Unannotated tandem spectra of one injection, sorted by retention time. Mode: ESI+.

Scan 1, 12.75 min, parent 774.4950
774.502 100

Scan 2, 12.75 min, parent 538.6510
529.092 23
524.315 24
522.360 29
520.477 22
498.304 46
497.281 100
452.774 53
441.220 23
414.387 30
392.154 22
385.185 34
348.016 27
346.282 28
283.194 49
273.171 29
256.258 43
255.166 24
191.138 23
180.170 24
177.117 23
157.096 71
156.093 32

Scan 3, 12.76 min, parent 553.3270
547.938 47
531.124 84
527.156 32
525.336 42
523.188 37
515.397 75
512.336 33
485.377 53
484.311 42
459.293 67
435.460 42
400.168 61
399.146 47
386.197 33
371.156 33
336.229 33
319.238 42
309.298 49
308.051 100
258.857 37
253.099 61
196.124 35
148.074 46
147.014 40

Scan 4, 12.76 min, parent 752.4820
752.489 100

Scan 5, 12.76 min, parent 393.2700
366.380 4
352.358 4
345.236 4
336.230 5
312.148 4
296.112 4
294.174 4
281.174 40
276.108 4
270.272 4
243.102 5
231.209 4
218.194 4
200.983 4
192.087 4
189.167 4
189.154 4
183.081 4
164.936 5
151.034 76
151.024 29
150.035 23
150.027 100
149.034 37
149.022 89
142.022 4
137.128 4
124.121 4
122.040 4
121.102 12
119.088 5
109.111 5
95.086 4
93.038 5
72.098 9
67.052 4

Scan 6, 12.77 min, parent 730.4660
730.475 100
483.188 1
393.313 1

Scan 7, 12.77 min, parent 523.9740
517.505 25
483.355 37
483.292 29
445.268 24
445.255 23
436.335 30
423.206 33
406.449 29
400.349 23
368.110 25
363.220 34
337.242 23
273.067 28
261.048 24
258.916 29
240.925 100
229.080 25
196.106 27
133.088 28
89.058 30
83.091 29

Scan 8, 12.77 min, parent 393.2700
393.265 15
352.350 5
344.339 3
312.255 5
291.168 2
281.222 3
281.176 36
270.281 4
266.201 3
259.824 2
249.161 2
235.105 3
219.103 4
203.184 3
194.192 3
161.131 2
157.093 3
152.031 3
151.034 54
151.025 17
150.039 19
150.027 76
149.024 100
145.100 3
135.112 5
133.087 5
123.111 3
122.032 3
122.026 3
110.108 3
109.102 2
109.067 4
101.111 7
82.943 2
71.091 3
58.074 3

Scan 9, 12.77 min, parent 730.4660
730.474 100
633.311 1
590.499 1

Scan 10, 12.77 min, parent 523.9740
484.384 57
484.328 95
473.678 92
464.429 65
445.279 68
442.798 57
423.216 49
285.145 68
283.173 70
281.305 89
258.929 51
258.147 49
253.946 57
253.213 51
241.115 70
240.273 100
239.030 51
201.159 54
193.062 54
179.078 84
164.026 51
138.103 73
133.087 62
109.098 62

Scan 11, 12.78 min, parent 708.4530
708.463 100
622.513 1

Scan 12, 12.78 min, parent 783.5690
414.273 4
413.266 30
394.300 13
393.299 100

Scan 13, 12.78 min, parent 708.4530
708.464 100
708.394 1
707.487 1

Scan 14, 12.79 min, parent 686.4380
686.448 100
597.810 1
409.280 1
155.097 1
133.092 1

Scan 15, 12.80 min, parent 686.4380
686.448 100

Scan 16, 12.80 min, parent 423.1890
423.185 22
383.348 24
383.325 100
383.290 68
383.234 22
383.212 52
382.330 52
382.220 20
363.364 22
308.225 25
307.160 22
279.210 21
275.054 55
265.066 20
246.083 20
240.236 56
232.106 38
231.068 51
188.917 42
181.997 21
177.162 20
173.094 22
157.108 53
149.063 71
147.080 20
140.107 21
133.086 90
121.099 22
111.118 27
109.100 22
95.058 94
93.076 34

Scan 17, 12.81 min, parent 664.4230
664.436 100

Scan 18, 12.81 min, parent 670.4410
522.925 61
502.276 49
344.254 100

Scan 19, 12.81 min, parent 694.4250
664.955 47
664.924 56
646.435 25
623.475 27
341.354 36
221.144 34
177.119 29
177.112 28
133.088 100
89.058 58

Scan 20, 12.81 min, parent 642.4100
133.087 100

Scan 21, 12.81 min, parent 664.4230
664.435 100

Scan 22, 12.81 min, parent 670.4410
642.935 100
642.417 68
610.385 46
583.283 59
266.850 48
89.065 52

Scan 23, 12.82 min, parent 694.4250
665.441 100
664.459 34
161.117 49
133.086 43
117.093 55
89.067 49
89.059 45

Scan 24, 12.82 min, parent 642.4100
642.424 100
641.935 1

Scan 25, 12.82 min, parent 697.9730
681.841 6
681.415 5
669.482 4
665.446 20
664.939 86
664.441 100
664.411 25
662.457 5
597.400 11
587.799 8
563.390 4
549.310 9
536.992 7
508.315 6
485.360 5
471.314 4
441.170 4
421.191 4
385.157 6
339.075 4
336.264 5
296.277 4
253.294 4
232.128 4
188.104 8
144.076 9
133.084 5
131.068 6

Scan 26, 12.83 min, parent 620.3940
133.087 100

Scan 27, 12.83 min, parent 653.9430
623.081 26
620.917 62
612.966 21
587.905 56
575.612 29
560.392 22
550.365 23
535.351 26
523.298 23
500.364 37
486.280 31
467.283 35
457.319 27
443.301 35
389.263 37
377.221 57
305.162 21
249.260 32
221.084 26
210.129 22
188.102 22
180.104 21
177.112 23
166.099 100
166.087 62
144.074 53
135.089 28
133.091 30
125.139 28
101.068 77

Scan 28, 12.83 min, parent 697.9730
680.442 2
675.420 3
670.467 4
665.431 14
664.949 26
664.925 23
664.471 12
664.438 100
651.782 3
629.313 3
628.598 3
584.691 6
513.417 3
486.385 3
439.183 3
423.217 4
377.310 3
357.010 3
333.197 3
331.179 3
309.187 3
245.125 6
233.015 4
166.087 4
144.077 3
133.094 5
133.089 2

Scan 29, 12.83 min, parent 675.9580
643.939 6
643.420 18
642.929 25
642.906 9
642.424 100
631.429 5
629.528 5
575.677 4
571.320 8
548.362 6
540.410 6
488.041 5
476.145 9
429.285 6
387.222 6
350.277 5
345.361 9
339.683 7
335.203 8
285.791 8
265.177 6
254.140 9
222.150 6
218.081 5
177.112 5
166.087 14
144.082 4
133.093 5
133.080 4

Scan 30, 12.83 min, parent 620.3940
133.087 100

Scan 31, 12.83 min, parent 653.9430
621.918 17
621.424 23
620.921 100
620.894 22
620.415 45
619.424 53
616.416 16
613.345 42
609.414 16
609.401 33
561.980 26
547.681 22
518.212 21
466.276 40
455.324 17
424.223 62
413.301 21
399.217 23
375.211 16
373.257 25
314.746 16
276.940 22
217.104 41
211.114 29
188.094 16
133.085 32
103.987 25
101.060 19
89.062 20

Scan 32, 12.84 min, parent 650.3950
638.407 26
621.418 100
620.411 61
583.313 36
321.340 42
217.144 31
177.115 90
133.092 48
133.084 38

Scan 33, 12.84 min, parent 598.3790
598.625 1
598.461 1
598.397 100

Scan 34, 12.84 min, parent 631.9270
603.378 44
598.887 25
598.423 36
598.407 45
598.390 25
585.446 42
552.291 28
518.413 28
461.232 28
457.324 42
448.380 33
446.205 45
423.224 32
423.193 29
375.200 34
360.052 24
298.304 45
292.156 26
265.156 24
239.153 28
232.133 26
179.100 24
177.109 24
166.096 85
166.089 69
144.075 100
140.072 29
134.091 29
97.107 62
89.058 27
71.086 28

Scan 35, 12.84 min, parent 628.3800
601.384 18
599.398 47
598.906 39
598.396 31
592.474 16
561.878 23
543.336 21
523.325 19
479.213 19
473.286 17
461.245 26
425.258 18
424.229 26
415.258 16
410.222 23
377.323 32
372.101 48
323.244 17
322.253 19
316.168 26
310.260 31
297.328 44
291.122 16
253.048 18
219.124 22
185.122 21
177.115 16
175.095 18
133.087 100
125.134 37
124.082 24
117.093 77
112.128 33
89.063 64
80.056 24
71.087 16

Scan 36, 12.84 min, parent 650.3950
621.408 23
620.929 54
620.906 45
620.412 32
567.236 23
416.400 43
199.126 22
133.088 100
131.073 25
89.062 71

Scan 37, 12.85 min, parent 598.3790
598.397 100

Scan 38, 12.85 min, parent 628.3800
616.668 19
598.886 26
598.419 15
597.820 16
596.879 23
562.209 17
549.013 20
513.702 14
491.308 19
458.405 13
448.956 29
446.743 15
437.176 23
423.223 13
397.184 15
385.365 17
341.355 15
322.252 16
298.317 27
294.205 13
221.128 26
219.127 21
180.938 16
177.112 69
156.097 16
155.098 33
133.084 100
131.059 17
100.108 17
89.060 44
87.044 15
85.108 38
85.104 54
73.032 29

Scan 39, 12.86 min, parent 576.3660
576.716 1
576.698 1
576.451 1
576.385 100
576.027 1

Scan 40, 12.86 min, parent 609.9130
577.399 100
577.379 49
576.872 35
480.210 22
436.228 68
383.274 33
321.916 20
297.327 41
295.233 19
279.096 24
277.225 18
256.818 19
185.076 24
177.117 61
166.091 34
145.078 25
144.078 74
133.090 20
117.094 31
103.042 23
90.059 38
89.058 26
59.049 20

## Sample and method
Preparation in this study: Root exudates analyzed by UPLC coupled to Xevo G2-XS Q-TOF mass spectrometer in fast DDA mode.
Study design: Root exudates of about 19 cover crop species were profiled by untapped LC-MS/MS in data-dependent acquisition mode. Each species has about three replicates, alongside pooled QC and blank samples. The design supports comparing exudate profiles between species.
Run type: pooled QC
Data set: CoverCrop RootExudates LCMS/MS DDA
